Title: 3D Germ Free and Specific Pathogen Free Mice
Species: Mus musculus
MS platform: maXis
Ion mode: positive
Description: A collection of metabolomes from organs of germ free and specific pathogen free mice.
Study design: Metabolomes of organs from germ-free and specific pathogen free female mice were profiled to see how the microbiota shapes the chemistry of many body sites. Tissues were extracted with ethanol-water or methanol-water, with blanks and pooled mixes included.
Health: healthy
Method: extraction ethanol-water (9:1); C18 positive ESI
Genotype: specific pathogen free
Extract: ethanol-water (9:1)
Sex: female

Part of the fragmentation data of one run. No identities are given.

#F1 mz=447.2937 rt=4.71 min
Product m/z = 447.2947,372.9483,369.2759,359.0379,331.2118,314.8167,298.0871,258.9743,240.1239,238.1780,225.0348,202.1163,193.0055,169.0441,135.0070,130.9975,125.8816,79.0522
height = 100,10,10,11,11,11,11,11,16,11,13,11,13,11,11,10,15,17

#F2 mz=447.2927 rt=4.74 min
Product m/z = 447.2949,445.2765,369.0089,363.2692,316.9332,296.8942,275.1272,273.9316,269.0286,258.9297,256.9471,240.1179,217.0761,211.0328,178.0307,165.0898,149.0112,140.9234
height = 100,14,12,10,15,11,10,11,11,10,13,12,21,12,15,11,11,12

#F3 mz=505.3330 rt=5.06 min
Product m/z = 505.3351,443.6565,419.2605,414.0789,391.0051,384.0359,359.0759,358.0520,325.1499,321.2080,292.9819,259.9767,201.1567,192.2167,164.9317,129.0980,122.0023,91.0509
height = 100,14,17,13,14,17,15,12,14,13,12,17,17,12,12,13,14,12

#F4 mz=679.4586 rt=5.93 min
Product m/z = 679.4602,619.1659,578.0462,550.5469,501.2013,500.7964,481.1920,415.6653,399.1078,344.9889,335.1030,331.2098,330.9711,323.2185,285.1005,207.8793,171.1152,118.0970
height = 100,13,12,13,13,15,12,14,13,12,12,13,12,12,13,14,14,17

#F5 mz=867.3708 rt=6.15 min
Product m/z = 843.0494,685.0905,667.0216,650.6588,626.9757,590.0317,588.2128,581.0992,558.2789,513.1132,455.1681,454.2186,454.1691,453.1680,437.2009,375.0506,365.2298,166.9799
height = 8,6,6,7,7,6,5,5,6,6,16,6,36,100,12,5,5,6

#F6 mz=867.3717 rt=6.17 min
Product m/z = 807.9828,732.9537,729.0303,681.0635,495.9941,456.5471,456.1707,455.2514,455.1657,454.1701,453.1667,453.0412,437.1880,430.8900,381.1690,297.3524,280.0611,184.0721
height = 3,3,4,3,3,3,3,3,20,33,100,4,5,3,3,3,4,3

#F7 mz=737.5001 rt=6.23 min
Product m/z = 737.5012,735.8796,680.2656,677.1583,634.0286,620.0565,496.2470,477.0063,437.1951,367.1699,363.0714,303.1012,276.9398,234.1879,205.0828,157.0550,129.1022,99.9771
height = 100,11,12,14,15,11,12,11,16,10,12,12,11,13,11,12,11,12

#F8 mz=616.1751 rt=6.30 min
Product m/z = 616.1764,609.2192,558.1606,557.2069,557.1617,498.1387,497.0000,488.8837,480.9389,475.0545,470.4601,357.1490,324.2823,306.0708,249.1426,208.9870,159.0718,104.1094
height = 100,13,24,17,67,18,14,12,13,14,12,13,13,12,13,12,13,15

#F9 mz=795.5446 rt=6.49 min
Product m/z = 795.5474,672.1345,662.9464,616.1719,615.3481,561.1806,529.1085,488.9541,468.8490,462.0982,442.4547,429.1633,358.9583,307.0941,254.1438,224.1139,156.0179,147.1157
height = 100,13,11,17,12,14,13,13,13,12,12,12,12,17,12,13,12,12

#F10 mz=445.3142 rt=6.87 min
Product m/z = 445.3124,437.1793,406.1636,399.2546,399.1752,386.1883,329.1942,325.1097,313.2065,297.1299,279.0211,226.1182,209.0588,205.0714,198.9015,184.0777,104.1034,98.9838
height = 100,8,7,6,6,9,9,8,7,9,8,7,10,9,10,7,8,11

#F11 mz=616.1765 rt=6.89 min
Product m/z = 616.1763,614.1779,577.0641,558.1666,557.2512,557.1654,519.3185,517.0515,499.1527,497.1859,496.3441,459.1461,371.1624,288.9056,249.1457,240.1018,236.7684,172.9506
height = 100,14,6,10,5,34,7,6,6,5,6,6,6,6,5,7,7,5

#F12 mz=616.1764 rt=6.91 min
Product m/z = 616.1780,614.2537,614.1851,577.2241,561.3076,559.2733,558.1646,557.2787,557.2383,557.1618,498.1572,475.2045,419.0274,288.9361,232.9149,210.9658,184.0726,87.0422
height = 100,7,15,7,7,8,22,7,8,31,7,9,9,7,8,8,7,7

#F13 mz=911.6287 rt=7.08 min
Product m/z = 911.6283,829.0370,807.0066,791.0376,776.9615,776.6679,762.6989,740.9682,635.0803,634.1789,618.1721,441.3057,393.2556,372.1613,207.9968,184.0670,121.1057,117.0925
height = 100,11,11,12,12,12,11,11,12,12,13,12,11,11,13,11,12,12

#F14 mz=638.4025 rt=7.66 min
Product m/z = 638.4083,469.9518,453.3233,429.8474,345.1958,341.3078,315.1939,310.9942,264.2663,202.9846,186.0725,185.0772,184.0735,163.1162,155.0927,151.1111,150.0525,87.0961
height = 10,7,8,7,6,14,8,6,8,8,11,20,100,8,9,7,6,11

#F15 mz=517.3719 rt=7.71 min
Product m/z = 517.3710,515.3539,490.3577,476.3078,450.2496,447.2808,399.2906,398.7069,376.2491,291.1199,247.2419,240.0806,237.0502,213.1602,175.0301,161.0941,145.0136,143.0146
height = 100,10,9,11,12,9,9,14,9,14,10,10,9,11,10,12,13,8

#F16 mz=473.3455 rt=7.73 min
Product m/z = 473.3434,455.3040,411.3885,394.2776,363.1662,345.2327,343.0349,337.8268,321.2112,293.2231,247.1606,223.1657,191.9711,184.0751,178.1311,167.0083,112.0774,95.0834
height = 100,8,7,8,8,7,10,9,8,10,12,9,9,11,10,11,12,10

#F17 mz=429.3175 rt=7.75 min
Product m/z = 429.3211,386.1806,371.1573,351.1600,347.3004,345.2363,343.2079,338.7920,324.3229,312.2995,298.0490,245.1521,197.1923,184.1074,139.0182,127.0327,118.9172,68.0960
height = 100,9,15,11,10,12,7,8,15,8,10,14,7,12,10,10,8,7

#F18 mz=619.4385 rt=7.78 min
Product m/z = 619.4359,617.3814,617.1813,532.2957,499.1650,476.3336,404.4868,349.1773,343.3109,334.2411,323.2236,321.2289,315.0170,309.1249,306.2031,205.0458,184.9877,157.0600
height = 100,19,16,12,14,12,14,13,13,13,14,28,14,14,13,13,12,14

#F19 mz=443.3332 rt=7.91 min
Product m/z = 443.3336,441.3262,441.2969,399.2385,385.1809,314.9007,314.2696,301.9497,284.0941,274.0164,245.1332,229.0750,221.1951,219.0510,215.0620,150.0645,121.0990,96.9121
height = 100,6,6,6,7,6,6,6,6,8,6,7,8,7,9,7,10,6

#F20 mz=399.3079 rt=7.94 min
Product m/z = 399.3062,343.2213,339.2198,307.2681,302.9591,293.0389,291.8593,253.1906,244.8718,220.9970,174.9772,157.0125,153.0180,127.1110,125.0041,109.1047,97.1196,86.0916
height = 100,12,6,9,7,6,6,8,5,6,8,6,7,7,7,11,10,7

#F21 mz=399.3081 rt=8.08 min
Product m/z = 399.3051,352.3418,343.2226,340.3561,337.1876,308.2797,296.2910,295.9934,292.2129,220.9618,209.1192,185.0742,177.0609,173.1337,153.0132,148.0817,140.0655,135.0946
height = 100,9,9,9,9,10,9,9,10,9,11,10,10,8,8,9,9,12

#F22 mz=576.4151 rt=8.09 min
Product m/z = 576.4155,573.5195,532.2040,522.3083,514.1404,506.1666,433.2002,430.2594,326.9870,317.2086,308.3007,300.1702,242.2846,224.8854,164.9339,133.0897,115.0686,109.0674
height = 100,15,15,19,15,19,15,20,17,20,16,14,15,15,24,20,20,25

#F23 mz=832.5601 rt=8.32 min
Product m/z = 774.9958,772.0436,709.3554,671.4753,655.5104,543.3273,537.3988,451.2243,432.6751,369.8679,311.1975,185.0742,184.0723,157.1099,156.0825,146.9856,140.9656,86.9793
height = 13,11,11,12,12,14,25,12,16,12,13,24,100,11,12,16,14,13

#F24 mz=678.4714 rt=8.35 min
Product m/z = 678.4710,632.2936,584.3005,557.3782,539.4103,509.2712,494.3365,387.9722,378.3368,365.3062,345.2219,319.2870,315.1871,185.0828,184.1103,184.0734,165.1128,116.9872
height = 20,11,10,12,11,10,10,12,19,11,10,16,10,11,14,100,10,14

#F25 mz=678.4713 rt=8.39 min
Product m/z = 678.4719,641.2624,611.1743,529.0541,389.1594,365.1694,321.2471,321.0334,311.2152,297.2090,247.0858,185.0753,184.0735,173.1234,164.9289,104.1055,93.0744,80.9475
height = 31,9,10,10,11,9,10,9,10,9,9,9,100,10,12,10,12,12

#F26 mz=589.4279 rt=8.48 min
Product m/z = 589.4258,587.5425,529.0945,527.2534,490.1502,476.3203,429.2249,377.3290,362.1779,339.2822,337.1765,321.1647,313.1957,310.3107,294.1869,258.8298,230.1745,139.0743
height = 100,9,8,10,7,8,8,12,7,8,7,9,9,9,7,8,7,9

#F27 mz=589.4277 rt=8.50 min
Product m/z = 589.4280,587.7789,587.5441,586.4109,585.9537,579.1839,479.2968,470.0161,468.7499,319.2581,309.1458,302.8589,291.2418,257.1600,216.0663,197.0945,137.0144,135.0761
height = 100,11,10,10,7,9,7,8,8,9,7,7,11,7,9,9,7,7

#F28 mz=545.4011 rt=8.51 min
Product m/z = 545.3994,543.3594,542.4053,542.3312,540.0514,406.1315,385.0562,344.2397,336.3266,285.1037,253.1181,249.2117,242.8542,221.1479,205.9149,205.1084,191.0824,100.0725
height = 100,12,8,10,9,11,11,13,10,9,8,10,8,9,7,14,10,9

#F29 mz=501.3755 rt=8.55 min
Product m/z = 501.3788,499.3804,481.2922,458.4480,457.2698,434.3488,385.2728,375.2393,309.2927,298.0592,282.3046,277.2011,244.9311,184.9093,137.0238,124.1079,120.9810,85.0252
height = 100,9,9,13,12,8,14,9,10,8,9,13,11,14,11,13,10,8

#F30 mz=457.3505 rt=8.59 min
Product m/z = 457.3481,455.3427,428.3119,349.3227,332.9236,303.2747,266.1344,235.0956,218.0464,211.1683,186.9153,162.9387,162.9057,151.0184,137.0914,127.0373,117.9589,107.0919
height = 100,13,9,11,9,12,15,11,9,10,11,9,11,11,14,12,9,12

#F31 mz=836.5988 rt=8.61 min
Product m/z = 836.6084,832.5666,818.6105,802.5244,678.4900,547.4456,495.4041,473.3194,463.3735,361.3090,341.2997,314.1540,294.3102,281.1006,186.0764,184.0737,183.9162,124.9977
height = 18,25,11,14,21,11,18,11,13,11,23,12,15,11,18,100,15,13

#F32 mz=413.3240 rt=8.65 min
Product m/z = 413.3217,411.3117,409.1898,381.0296,371.2912,371.1648,333.3294,316.2180,293.1037,253.1054,247.1011,221.1834,195.1514,167.0442,149.1018,149.0751,145.0973,68.0664
height = 100,9,10,9,8,8,10,9,12,13,9,8,12,13,8,9,12,10

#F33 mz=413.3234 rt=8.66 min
Product m/z = 413.3237,372.7789,361.3425,353.2678,352.3493,341.3176,337.2423,337.2058,311.2956,283.2674,263.1589,249.0862,245.0524,211.0294,201.1591,184.0696,179.0130,113.0539
height = 100,10,9,8,7,7,8,7,7,7,8,7,11,8,7,9,7,9

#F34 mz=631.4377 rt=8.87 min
Product m/z = 631.4362,621.7802,526.7928,492.3358,420.7710,400.8888,389.2336,333.2787,319.2227,318.9564,313.2065,284.2653,270.0887,260.8198,247.1043,218.9512,184.0696,121.0969
height = 100,13,15,18,17,13,15,14,16,16,13,14,14,14,16,17,15,13

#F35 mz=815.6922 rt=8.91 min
Product m/z = 813.5350,797.5754,761.4531,754.4644,753.4512,735.9496,683.5618,654.4876,630.4872,352.0657,344.7710,184.8877,184.1154,184.0725,124.9975,104.1054,92.9305,86.0955
height = 8,9,9,13,11,8,8,8,10,8,8,11,10,100,8,16,9,10

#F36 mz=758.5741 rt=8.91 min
Product m/z = 758.5671,742.5109,740.5297,740.4161,698.5906,640.4868,539.2988,506.6586,394.3051,357.1416,353.1931,284.8152,283.9604,283.2506,202.0736,185.0823,184.0718,95.0853
height = 16,9,12,9,9,11,9,10,10,11,8,10,9,9,8,10,100,9

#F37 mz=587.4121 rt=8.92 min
Product m/z = 587.4099,584.5497,584.3815,569.3284,509.4007,486.7589,465.2747,459.3295,411.2917,324.0103,312.3030,307.1046,190.0479,167.1084,162.0516,158.9641,142.9503,129.0706
height = 100,11,10,10,9,11,12,10,9,11,12,11,9,14,9,14,10,11

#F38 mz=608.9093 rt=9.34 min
Product m/z = 571.3541,474.9464,465.3606,445.1853,426.7496,352.9616,341.1891,319.2015,295.1528,285.8058,283.2742,276.9961,263.1977,261.1687,203.1290,117.0945,115.0729,87.0402
height = 74,51,44,40,42,49,43,74,40,41,47,41,40,100,87,44,40,54

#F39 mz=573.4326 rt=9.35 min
Product m/z = 573.4368,568.2239,553.3583,535.3777,535.2903,494.3449,445.3657,445.0846,437.2104,435.1388,406.3561,294.1292,284.8152,226.9021,184.9094,175.1510,124.1190,115.0729
height = 100,12,13,13,14,15,11,14,13,12,19,13,13,11,15,11,16,14

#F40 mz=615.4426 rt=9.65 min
Product m/z = 615.4453,612.4077,611.8807,574.4670,573.3527,557.1755,547.3190,499.0050,437.3805,399.7988,356.0566,345.1881,297.1812,253.0295,243.2043,193.0521,190.0972,184.8969
height = 100,9,7,7,7,7,7,7,8,6,6,8,6,7,6,9,8,8

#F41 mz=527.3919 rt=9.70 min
Product m/z = 527.3898,525.2792,522.3175,515.8096,507.4196,489.3034,351.3798,342.3062,297.0992,284.2586,283.2674,266.9551,243.1208,221.1184,212.0558,209.0761,202.8939,184.8902
height = 100,9,11,12,9,9,10,9,11,10,9,11,10,9,9,11,8,10

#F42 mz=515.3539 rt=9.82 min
Product m/z = 515.3527,513.5120,513.4138,513.3068,500.4848,471.3228,470.3005,459.2485,411.2673,336.8080,316.3452,283.2573,279.1240,211.0063,204.0564,184.8849,167.0956,140.0748
height = 100,11,26,17,10,14,12,9,11,21,11,9,10,12,14,11,9,15

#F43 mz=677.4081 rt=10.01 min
Product m/z = 677.4105,664.4991,664.4568,663.4531,608.3917,607.3842,552.3292,551.3236,550.8495,537.4719,507.0879,506.3406,497.2701,496.2670,495.2611,297.2771,138.9806,79.9631
height = 29,11,11,76,27,100,22,78,12,10,9,13,11,22,84,9,12,10

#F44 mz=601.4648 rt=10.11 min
Product m/z = 601.4641,577.9800,554.3461,541.3235,465.2240,463.2025,444.9719,424.3593,412.3128,386.9081,315.1836,302.8318,296.2094,289.1360,287.1519,285.2384,261.1670,184.8934
height = 100,10,11,10,12,10,10,9,10,12,9,12,13,10,9,9,11,10

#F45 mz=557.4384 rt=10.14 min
Product m/z = 557.4363,555.1793,554.8584,546.8689,515.3136,437.8844,428.2953,345.9943,344.7678,327.1995,281.0006,227.1749,203.1235,178.9972,162.9973,134.9955,129.0527,89.0475
height = 100,10,8,9,11,9,8,8,8,9,8,8,9,9,8,8,9,8

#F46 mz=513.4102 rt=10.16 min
Product m/z = 513.4134,475.2844,472.8909,470.3094,459.4063,432.1170,426.8029,391.2520,387.0914,381.8102,355.2096,342.7772,313.3192,283.2609,181.9452,176.0677,168.9199,81.0691
height = 100,10,7,8,7,8,7,8,6,7,7,7,6,8,9,9,11,8

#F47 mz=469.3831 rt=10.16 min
Product m/z = 469.3865,467.5373,467.3748,466.4462,440.3458,415.3938,382.1287,276.1002,261.1860,254.7115,242.8419,209.1653,183.0382,163.1441,151.1453,137.1425,117.0904,95.0853
height = 100,9,9,9,8,10,8,14,8,9,8,10,8,8,8,14,12,12

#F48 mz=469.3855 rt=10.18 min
Product m/z = 469.3849,467.3613,445.0136,429.3119,422.2365,355.1761,284.8188,248.1680,230.9747,215.0888,190.0399,179.0610,165.1205,164.9059,162.0492,153.0060,102.1193,80.9493
height = 100,7,6,6,6,9,9,6,6,9,8,9,8,7,9,9,6,10

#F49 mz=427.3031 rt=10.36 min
Product m/z = 427.3026,425.3672,417.1908,386.9782,385.2830,373.1785,310.1711,287.7921,211.1422,206.1976,184.8885,170.1468,158.0557,148.9855,147.1110,128.9511,102.0891,80.9457
height = 100,23,10,9,12,11,9,10,13,10,10,11,11,10,12,12,13,12

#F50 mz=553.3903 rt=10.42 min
Product m/z = 553.3899,551.7055,551.6313,551.3653,550.6277,395.2534,371.7936,366.3479,365.9790,325.2463,233.1854,202.7978,176.0863,162.9031,161.0184,152.8045,144.0172,87.0441
height = 100,32,43,14,38,11,11,12,11,15,14,11,14,12,12,13,11,15

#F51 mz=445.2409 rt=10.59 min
Product m/z = 445.2411,443.3337,442.3712,425.0102,400.2589,399.2364,371.2492,342.1923,315.0986,299.1792,242.8512,218.9189,207.0518,199.0726,198.9576,184.9148,184.8904,176.0651
height = 100,19,10,11,16,11,11,11,10,11,12,14,16,12,13,22,12,12

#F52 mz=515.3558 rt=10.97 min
Product m/z = 515.3549,418.3325,411.2679,353.2233,336.8011,330.1943,318.7970,305.0913,283.2643,259.1630,256.2686,229.0212,226.9023,208.9470,184.8873,134.9977,107.9680,90.9749
height = 100,15,12,25,13,12,15,11,13,12,13,13,18,12,14,15,12,13

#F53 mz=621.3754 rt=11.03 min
Product m/z = 619.5179,619.3638,617.9045,555.3828,554.3912,553.4746,553.3849,407.1213,393.8510,314.1868,313.9348,313.2449,313.1782,286.1382,263.2232,226.9408,204.9859,135.0021
height = 14,61,12,13,25,23,100,12,12,18,13,13,78,11,15,14,14,15

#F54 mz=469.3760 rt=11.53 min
Product m/z = 469.3828,381.3198,354.9502,303.0555,301.9871,287.1705,283.1195,281.0529,228.9241,216.9194,194.9788,184.8899,178.9886,176.0672,175.0401,133.0825,107.9614,61.9111
height = 85,60,49,67,64,100,69,72,54,62,48,49,58,53,69,75,67,79

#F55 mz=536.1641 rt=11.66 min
Product m/z = 381.8032,359.0281,355.0702,336.8050,311.2925,301.0635,300.0616,299.0608,283.2544,283.0266,282.2761,282.0481,281.0495,223.0600,208.8932,167.0555,149.0452,118.8674
height = 26,34,24,19,23,28,45,100,17,16,37,16,46,17,17,51,35,17

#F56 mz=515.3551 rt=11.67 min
Product m/z = 515.3562,513.4046,513.2400,325.1639,308.9471,295.9596,290.7912,244.8476,240.9254,190.8712,184.8906,181.0857,176.0257,175.9624,123.0783,112.9568,90.9730,80.0575
height = 100,16,9,11,8,10,9,13,11,10,10,10,10,9,10,9,8,13

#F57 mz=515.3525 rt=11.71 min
Product m/z = 515.3506,513.3544,490.5300,469.3116,426.8008,404.8035,396.1039,351.0042,345.2295,312.9644,236.9219,231.0535,213.0251,200.9537,175.0356,140.9045,133.9789,119.9993
height = 100,11,14,12,14,10,19,12,13,11,11,11,13,13,11,11,13,15

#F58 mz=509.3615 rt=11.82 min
Product m/z = 509.3635,507.3340,506.2866,469.3821,468.5170,457.1247,448.9884,438.1995,375.2157,371.1567,354.8008,283.2599,237.1140,216.9190,160.0358,134.0844,133.0872,89.0585
height = 100,17,19,35,17,18,18,19,17,17,17,17,17,25,17,19,19,21

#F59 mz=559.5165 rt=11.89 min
Product m/z = 559.5158,515.3174,499.3748,495.3140,493.2413,487.2072,442.8069,399.2355,237.9327,226.9555,184.8864,168.0738,167.0471,158.9593,149.0147,134.0203,107.9684,106.9523
height = 100,35,22,17,20,16,20,16,16,16,25,18,19,23,17,24,16,18

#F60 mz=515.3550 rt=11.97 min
Product m/z = 515.3528,513.3204,470.3179,469.3128,414.1750,363.7941,336.8300,336.8044,308.9956,278.9082,222.1512,217.0493,200.9561,179.0635,172.8618,150.9718,90.9748,82.9430
height = 100,13,10,14,10,11,11,11,9,9,11,11,10,11,10,12,10,10

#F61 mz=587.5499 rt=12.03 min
Product m/z = 587.5475,477.4242,379.0271,371.2384,363.2048,324.0110,321.1406,291.2628,284.8024,251.0861,226.9503,216.9283,200.9509,184.8881,163.0048,158.9619,134.0158,90.9778
height = 100,16,14,12,11,11,15,11,11,12,11,25,11,12,16,14,16,13

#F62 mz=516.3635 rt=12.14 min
Product m/z = 514.3807,497.0048,470.1845,431.1094,413.2534,401.2313,383.1631,372.1614,337.0016,307.1779,277.1979,230.9836,230.8689,226.9457,213.0122,184.8894,176.0678,162.0491
height = 56,56,53,49,54,53,55,65,49,60,64,100,53,49,51,70,55,57

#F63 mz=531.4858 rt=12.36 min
Product m/z = 531.4854,529.4537,529.4075,523.1812,491.2119,461.2318,413.2938,399.2428,396.9860,325.2066,319.7131,315.3033,253.1404,228.9128,226.0466,192.9418,158.9671,90.9747
height = 100,10,10,10,10,10,9,10,8,8,11,9,8,8,12,9,23,8

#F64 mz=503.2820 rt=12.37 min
Product m/z = 503.2824,501.3501,457.3380,457.2845,455.3252,445.2322,437.2354,411.2756,401.8088,353.2156,336.0498,226.9560,184.8860,172.9847,163.0045,135.0023,123.0385,80.9439
height = 100,12,17,25,13,22,22,13,14,13,15,12,15,13,12,15,12,16

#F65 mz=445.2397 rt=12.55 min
Product m/z = 445.2404,443.3325,443.2991,442.2415,400.2428,399.2415,375.2855,358.1904,357.1904,318.9883,309.2402,255.0509,238.9544,170.9618,143.0097,134.9976,109.9661,107.9637
height = 100,11,11,13,12,12,12,16,16,11,11,12,15,12,10,11,12,13

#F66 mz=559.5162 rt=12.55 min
Product m/z = 559.5167,538.8326,516.3378,515.3329,491.1412,416.9387,357.1453,288.8652,236.0228,221.0090,216.9216,184.8904,168.0709,158.9643,157.1248,148.9344,140.0703,136.1804
height = 100,16,14,13,13,11,20,13,13,12,21,17,14,20,14,13,16,12

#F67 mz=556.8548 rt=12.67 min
Product m/z = 554.4142,554.3495,537.4296,421.2499,387.2586,368.1753,284.9622,264.8540,250.9433,227.9598,226.9525,218.9183,216.9186,206.8940,205.1067,181.1118,133.0907,84.0454
height = 47,43,45,44,40,41,41,61,40,41,100,47,61,49,45,47,48,52

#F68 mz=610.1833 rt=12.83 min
Product m/z = 607.4495,418.9925,415.0383,359.0223,356.0677,355.0734,303.0562,299.0607,287.0572,285.0069,281.0504,240.0963,239.0938,221.0803,167.0750,151.0402,149.0426,54.9740
height = 17,23,32,15,38,100,15,55,17,50,33,23,45,65,19,17,31,15

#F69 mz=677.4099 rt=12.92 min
Product m/z = 677.4095,558.4415,453.1498,439.1932,439.0974,403.8335,382.9626,372.8768,354.8031,336.9557,295.1133,243.9378,226.9549,216.9322,185.1536,150.9775,133.0858,101.0598
height = 100,13,13,12,14,12,13,13,14,13,13,14,15,19,16,14,13,13

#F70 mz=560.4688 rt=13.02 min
Product m/z = 558.4908,557.4437,550.0342,544.2686,533.0073,516.3112,515.3151,503.3088,503.2731,458.2782,457.2575,423.1356,395.7950,354.8240,328.9060,260.1270,191.1788,115.0175
height = 29,35,40,35,43,100,50,46,50,37,36,54,55,43,30,46,39,79

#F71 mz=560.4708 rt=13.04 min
Product m/z = 558.4247,557.0821,519.3779,518.2097,517.4905,517.3593,490.2871,459.2615,457.2800,448.6649,403.1208,387.1579,335.2159,315.1409,312.2961,219.0248,143.0122,110.0308
height = 69,84,58,53,59,86,56,62,100,75,81,52,78,59,64,83,58,75

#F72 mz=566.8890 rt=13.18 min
Product m/z = 565.2916,555.8396,502.1097,454.9606,364.9755,362.9228,360.1534,310.3075,283.2742,282.2933,256.9149,227.9514,226.9508,174.9906,158.9631,92.9804,90.9772,86.0105
height = 8,12,8,8,9,9,11,12,9,9,9,8,100,10,46,8,19,10

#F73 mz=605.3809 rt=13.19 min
Product m/z = 539.3892,538.3978,537.3917,536.9935,533.0760,484.7001,477.3148,457.3169,362.4204,354.9700,282.9264,270.9683,262.8625,226.9485,216.9334,200.9556,184.8851,90.9787
height = 8,35,100,5,6,7,5,6,5,5,5,6,7,6,5,15,5,7
